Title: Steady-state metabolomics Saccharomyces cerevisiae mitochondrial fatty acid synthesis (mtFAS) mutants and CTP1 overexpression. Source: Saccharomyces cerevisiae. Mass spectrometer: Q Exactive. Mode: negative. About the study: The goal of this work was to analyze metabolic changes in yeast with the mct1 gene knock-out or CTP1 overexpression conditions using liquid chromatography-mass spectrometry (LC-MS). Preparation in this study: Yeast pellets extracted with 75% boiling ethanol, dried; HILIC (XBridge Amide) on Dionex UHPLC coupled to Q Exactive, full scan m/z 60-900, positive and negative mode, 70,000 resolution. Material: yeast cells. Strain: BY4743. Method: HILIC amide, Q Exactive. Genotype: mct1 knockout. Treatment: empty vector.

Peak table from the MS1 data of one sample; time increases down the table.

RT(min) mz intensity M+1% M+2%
10.56 74.027 4.5e6 - -
10.58 258.182 3.1e6 - -
10.61 131.035 2.7e6 - -
10.62 71.014 1.4e7 - -
10.62 89.025 1.3e7 - -
10.62 164.039 1.4e7 6 5
10.68 89.025 1.2e7 - -
10.68 275.022 7.5e6 - -
10.70 133.018 9.7e6 - -
10.70 106.041 3.2e6 - -
10.70 308.992 1.8e7 9 3
10.71 380.029 3.6e6 - -
10.72 386.969 8.7e6 15 6
10.73 128.040 5.0e6 - -
10.73 422.111 3.4e6 - -
10.74 231.099 2.8e6 - -
10.75 321.063 3.4e6 - -
10.75 441.034 2.7e6 - -
10.76 290.981 1.8e7 9 3
10.76 267.011 4.8e6 10 12
10.78 499.076 4.0e6 - -
10.78 467.117 3.0e6 - -
10.79 130.088 1.2e7 - -
10.79 85.030 7.0e6 - -
10.80 488.162 1.3e7 - -
10.80 183.971 1.4e7 - -
10.80 337.023 1.1e7 - -
10.80 133.018 9.3e6 - -
10.82 489.166 2.7e6 - -
10.83 133.018 7.5e6 5 -
10.83 146.040 3.8e6 - -
10.83 114.056 2.7e6 - -
10.85 130.088 1.4e7 - -
10.85 438.071 1.1e7 - -
10.85 297.022 7.3e6 12 10
10.85 146.040 5.2e6 - -
10.85 245.971 4.9e6 - -
10.85 450.107 4.1e6 - -
10.85 436.092 3.4e6 - -
10.85 326.091 2.9e6 - -
10.86 114.056 3.2e6 - -
10.87 232.083 4.2e6 - -
10.87 165.960 3.1e6 - -
10.88 133.018 8.7e6 - -
10.88 146.040 7.4e6 - -
10.89 487.178 3.9e6 - -
10.89 127.052 1.9e7 - -
10.90 146.065 5.5e6 - -
10.90 100.934 4.8e6 - -
10.91 101.025 1.3e7 - -
10.93 473.091 6.2e6 - -
10.93 115.921 6.1e6 - -
10.93 146.041 1.1e7 - -
10.93 202.109 3.0e6 - -
10.94 696.144 1.2e7 30 -
10.94 304.013 4.2e6 - -
10.94 383.059 2.9e6 13 -
10.95 102.058 1.1e7 6 9
10.95 146.041 1.2e7 - -
10.95 146.041 1.1e7 - -
10.95 128.031 3.2e6 - -
10.95 106.041 3.2e6 - -
10.96 665.121 5.4e6 - -
10.96 315.069 3.8e6 - -
10.96 114.056 3.1e6 - -
10.96 125.036 3.0e6 - -
10.96 130.088 1.3e7 - -
10.96 113.025 9.2e6 - -
10.96 303.029 3.2e6 - -
10.96 164.039 2.7e6 - -
10.97 131.046 4.0e6 - -
10.97 109.041 3.4e6 - -
10.97 307.115 2.8e6 - -
10.97 315.081 1.1e7 - -
10.98 101.025 1.6e7 - -
10.98 148.050 9.1e6 - -
10.98 331.055 4.1e6 - -
10.98 331.046 3.0e6 - -
10.99 349.019 4.9e6 - -
10.99 147.043 4.3e6 - -
11.00 382.100 9.8e6 19 -
11.00 114.020 3.7e6 - -
11.00 99.926 2.7e6 - -
11.02 146.041 1.0e7 - -
11.03 307.080 1.2e7 15 -
11.03 130.040 3.2e6 - -
11.03 335.003 3.0e6 - -
11.04 162.041 1.1e7 - -
11.04 128.031 2.7e6 - -
11.05 272.089 6.9e6 - -
11.05 308.072 5.1e6 15 -
11.05 288.066 3.3e6 - -
11.05 146.065 5.4e6 - -
11.05 254.078 2.7e6 - -
11.06 112.938 1.0e7 - -
11.06 350.016 3.4e6 - -
11.07 113.025 7.8e6 - -
11.08 101.025 1.5e7 - -
11.08 112.938 1.1e7 - -
11.08 357.035 6.9e6 - -
11.08 246.043 2.9e6 - -
11.08 358.033 6.2e6 - -
11.09 301.065 3.2e6 19 -
11.09 113.025 7.3e6 - -
11.09 336.001 5.8e6 7 -
11.11 95.025 4.0e6 - -
11.11 366.049 4.6e6 - -
11.12 88.043 8.5e6 - -
11.12 113.036 1.9e7 - -
11.14 88.043 1.0e7 - -
11.14 112.938 6.0e6 - -
11.14 132.025 7.3e6 - -
11.14 132.024 3.0e6 - -
11.15 132.026 1.1e7 - -
11.16 344.017 1.8e7 - -
11.16 343.019 1.6e7 - -
11.18 129.020 1.3e7 - -
11.18 287.049 7.4e6 - -
11.18 303.023 3.1e6 - -
11.19 72.009 6.3e6 - -
11.19 88.043 1.7e7 - -
11.19 118.052 1.2e7 - -
11.20 320.987 9.3e6 - -
11.20 345.014 5.7e6 - -
11.20 71.014 1.8e7 - -
11.20 321.985 1.6e7 - -
11.20 474.147 4.4e6 - -
11.20 116.007 4.2e6 - -
11.21 287.037 3.9e6 17 18
11.22 129.020 1.5e7 - -
11.22 173.009 6.9e6 11 -
11.22 102.057 1.1e7 - -
11.23 85.030 1.1e7 - -
11.23 111.009 3.4e6 - -
11.23 322.982 3.5e6 - -
11.24 85.030 1.4e7 - -
11.24 113.025 5.1e6 - -
11.25 134.035 7.9e6 - -
11.26 101.025 8.8e6 - -
11.27 293.099 6.9e6 16 -
11.27 203.068 4.2e6 - -
11.28 132.026 1.2e7 - -
11.28 111.009 2.8e6 - -
11.29 113.025 7.4e6 - -
11.30 158.010 1.5e7 7 -
11.30 274.961 6.4e6 - -
11.31 177.040 3.3e6 - -
11.32 176.040 1.4e7 - -
11.34 133.038 3.0e6 - -
11.34 101.025 1.0e7 - -
11.34 157.026 6.0e6 9 -
11.35 113.025 7.1e6 - -
11.35 217.083 4.9e6 - -
11.39 88.043 6.2e6 - -
11.39 113.025 6.5e6 - -
11.41 307.115 6.5e6 - -
11.41 389.133 3.0e6 - -
11.42 113.025 6.8e6 - -
11.43 242.080 1.9e7 9 -
11.45 365.051 6.4e6 - -
11.45 299.101 3.1e6 - -
11.45 316.116 6.3e6 - -
11.46 260.077 2.7e6 - -
11.47 291.091 4.1e6 24 -
11.47 113.036 5.5e6 - -
11.48 272.078 3.2e6 - -
11.49 444.118 5.2e6 - -
11.51 130.088 6.3e6 - -
11.53 113.036 4.5e6 - -
11.55 113.025 6.5e6 - -
11.62 130.088 6.2e6 - -
11.65 221.067 3.2e6 11 -
11.65 496.178 8.3e6 - -
11.65 137.036 3.8e6 - -
11.66 184.002 7.0e6 - -
11.66 93.046 4.0e6 - -
11.66 113.025 5.9e6 - -
11.67 112.041 3.5e6 - -
11.67 169.986 3.1e6 - -
11.67 347.087 3.2e6 13 -
11.68 104.036 1.0e7 - -
11.68 267.963 4.1e6 - -
11.68 98.025 2.8e6 - -
11.69 96.960 1.2e7 - -
11.69 112.041 5.7e6 - -
11.70 338.109 8.5e6 12 -
11.70 106.041 3.3e6 - -
11.71 112.041 6.4e6 - -
11.72 190.072 7.0e6 - -
11.72 202.072 5.1e6 10 -
11.72 154.052 3.9e6 - -
11.73 156.991 1.9e7 6 -
11.73 142.051 1.2e7 - -
11.73 220.083 8.5e6 10 -
11.73 160.062 7.9e6 10 -
11.73 119.035 7.3e6 5 -
11.73 281.108 4.9e6 - -
11.73 124.041 4.4e6 - -
11.73 232.083 4.3e6 - -
11.73 280.104 5.4e6 - -
11.74 425.141 5.4e6 15 -
11.74 214.049 4.9e6 - -
11.74 403.120 7.2e6 13 4
11.74 376.102 7.0e6 12 31
11.74 104.036 6.9e6 - -
11.77 115.004 1.2e7 5 -
11.78 175.036 1.4e7 5 -
11.78 438.092 8.9e6 13 -
11.78 444.021 2.7e6 17 11
11.79 406.066 1.7e7 10 5
11.79 96.958 1.6e7 - -
11.79 174.938 1.4e7 - -
11.79 439.076 9.7e6 11 4
11.79 79.957 3.3e6 - -
11.79 134.916 3.1e6 - -
11.79 332.868 2.8e6 - -
11.80 196.885 4.3e6 - -
11.80 116.929 5.4e6 - -
11.81 330.870 1.2e7 - -
11.81 79.957 4.1e6 - -
11.83 403.556 5.7e6 10 -
11.89 194.937 3.8e6 - -
11.90 113.025 3.3e6 - -
11.93 97.960 6.8e6 - -
11.94 161.046 8.8e6 - -
11.94 194.938 3.7e6 - -
11.99 239.077 3.7e6 - -
12.02 194.938 4.3e6 - -
12.04 113.025 3.9e6 - -
12.06 194.937 4.3e6 - -
12.06 263.097 4.1e6 - -
12.07 179.883 2.9e6 - -
12.09 97.960 1.1e7 - -
12.09 259.839 5.0e6 - -
12.09 232.893 1.4e7 - -
12.13 233.883 5.2e6 - -
12.13 194.938 5.5e6 - -
12.14 780.572 3.2e6 - -
12.15 79.957 1.5e7 - -
12.15 678.609 8.2e6 - -
12.15 716.565 4.2e6 - -
12.15 446.716 9.7e6 - -
12.15 406.772 4.5e6 - -
12.18 408.759 1.0e7 - -
12.18 544.683 1.0e7 - -
12.18 482.674 9.5e6 - -
12.18 680.606 4.8e6 - -
12.18 272.837 3.7e6 - -
12.18 310.793 1.1e7 - -
12.18 194.937 5.5e6 - -
12.18 484.672 4.6e6 - -
12.19 618.598 4.0e6 - -
12.19 778.574 1.0e7 - -
12.19 814.533 2.7e6 - -
12.19 776.577 1.6e7 - -
12.19 582.638 4.5e6 - -
12.20 79.957 1.6e7 - -
12.20 580.641 8.6e6 - -
12.20 914.498 4.2e6 - -
12.22 912.500 4.8e6 - -
12.22 644.648 4.7e6 - -
12.22 97.960 1.2e7 - -
12.22 234.888 4.1e6 - -
12.23 481.979 4.0e6 - -
12.23 508.723 3.5e6 - -
12.24 370.803 1.0e7 - -
12.24 347.060 4.7e6 - -
12.26 79.957 1.7e7 - -
12.26 715.870 3.2e6 - -
12.26 195.927 3.2e6 - -
12.26 196.932 3.6e6 - -
12.26 579.947 3.1e6 - -
12.27 98.965 1.5e7 - -
12.27 196.923 1.7e7 - -
12.28 176.917 1.0e7 - -
12.28 97.960 1.1e7 - -
12.29 330.842 2.8e6 - -
12.29 314.864 2.7e6 - -
12.29 741.998 2.9e6 - -
12.30 204.051 3.1e6 - -
12.31 174.938 3.7e6 - -
12.31 132.031 8.3e6 7 -
12.31 138.971 5.2e6 - -
12.31 298.070 2.8e6 - -
12.32 392.050 1.1e7 13 -
12.32 671.983 3.0e6 20 -
12.33 98.959 3.1e6 - -
12.33 171.007 2.7e6 - -
12.33 700.971 5.2e6 24 14
12.33 113.025 4.7e6 - -
12.33 116.929 3.1e6 - -
12.34 216.909 5.7e6 - -
12.35 133.015 6.8e6 - -
12.35 439.076 2.9e6 - -
12.36 603.004 6.8e6 20 10
12.36 113.025 5.2e6 - -
12.36 78.959 1.8e7 - -
12.36 236.056 6.3e6 - -
12.36 250.093 4.7e6 11 -
12.36 142.051 3.9e6 - -
12.37 146.046 2.9e6 - -
12.37 179.056 1.3e7 - -
12.37 154.062 4.1e6 11 8
12.38 161.046 6.0e6 - -
12.39 113.025 4.2e6 - -
12.40 232.893 7.9e6 - -
12.40 333.059 4.9e6 13 -
12.40 96.963 1.8e7 - -
12.42 557.080 4.4e6 17 -
12.43 272.000 6.4e6 7 6
12.43 130.088 4.2e6 - -
12.43 798.034 3.5e6 - -
12.43 663.106 3.6e6 - -
12.44 578.010 3.3e6 - -
12.44 237.028 1.6e7 7 1
12.45 662.102 1.4e7 - -
12.45 638.031 1.0e7 - -
12.45 194.937 3.1e6 - -
12.46 439.086 1.3e7 - -
12.46 216.919 6.4e6 - -
12.46 214.892 4.6e6 - -
12.46 562.036 3.4e6 17 -
12.47 782.061 6.3e6 26 -
12.47 330.879 6.4e6 - -
12.47 232.902 1.0e7 - -
12.49 194.947 1.9e7 - -
12.49 334.851 3.5e6 - -
12.49 450.839 3.4e6 - -
12.49 296.895 3.3e6 - -
12.49 314.905 1.1e7 - -
12.49 158.926 9.0e6 - -
12.50 134.048 1.8e7 6 -
12.50 434.865 3.1e6 - -
12.51 352.861 6.1e6 - -
12.51 336.887 8.0e6 - -
12.51 318.876 4.9e6 - -
12.52 112.041 4.8e6 - -
12.52 472.822 2.8e6 - -
12.52 456.847 2.8e6 - -
12.53 356.990 8.3e6 8 5
12.53 111.009 4.9e6 - -
12.53 205.035 1.7e7 8 2
12.54 112.041 1.1e7 - -
12.54 187.025 3.2e6 - -
12.54 166.975 1.3e7 4 -
12.54 113.025 7.8e6 - -
12.54 125.025 4.4e6 - -
12.54 519.052 2.8e6 18 -
12.55 168.991 4.0e6 - -
12.55 693.994 3.3e6 18 -
12.55 178.973 1.1e7 - -
12.55 536.079 5.5e6 - -
12.55 401.015 4.6e6 12 -
12.56 574.035 1.1e7 - -
12.56 596.017 3.0e6 - -
12.57 111.009 7.5e6 - -
12.57 600.155 1.7e7 21 -
12.57 318.059 7.3e6 10 -
12.57 119.035 4.2e6 - -
12.57 202.072 8.5e6 11 -
12.57 101.025 7.1e6 4 -
12.57 130.051 6.4e6 - -
12.57 678.020 4.0e6 - -
12.57 94.030 3.0e6 - -
12.58 220.083 1.7e7 10 -
12.58 376.101 1.3e7 - -
12.58 520.105 1.1e7 17 -
12.58 70.030 1.0e7 6 -
12.58 422.128 9.2e6 17 -
12.58 160.062 8.8e6 - -
12.58 482.149 7.9e6 - -
12.58 337.089 6.9e6 - -
12.58 131.035 4.7e6 - -
12.58 681.257 4.7e6 35 -
12.58 580.044 4.5e6 15 -
12.58 262.093 2.7e6 - -
12.58 322.114 1.1e7 14 -
12.58 280.104 9.3e6 - -
12.58 124.041 8.8e6 - -
12.58 383.131 8.3e6 - -
12.58 113.025 7.5e6 - -
12.58 498.123 4.5e6 - -
12.58 127.002 2.9e6 - -
12.58 172.062 2.7e6 - -
12.59 232.083 1.3e7 12 -
12.59 89.025 1.2e7 4 -
12.59 111.009 9.0e6 - -
12.59 362.107 5.5e6 - -
12.59 190.072 3.8e6 14 -
12.59 154.051 3.0e6 - -
12.59 304.104 2.9e6 - -
12.59 801.215 2.8e6 31 -
12.59 460.084 7.6e6 15 -
12.59 71.014 6.2e6 - -
12.59 378.098 3.8e6 - -
12.60 322.044 1.4e7 - -
12.60 141.017 1.4e7 - -
12.60 526.118 2.7e6 21 -
12.62 275.125 4.6e6 17 -
12.64 289.033 9.4e6 9 -
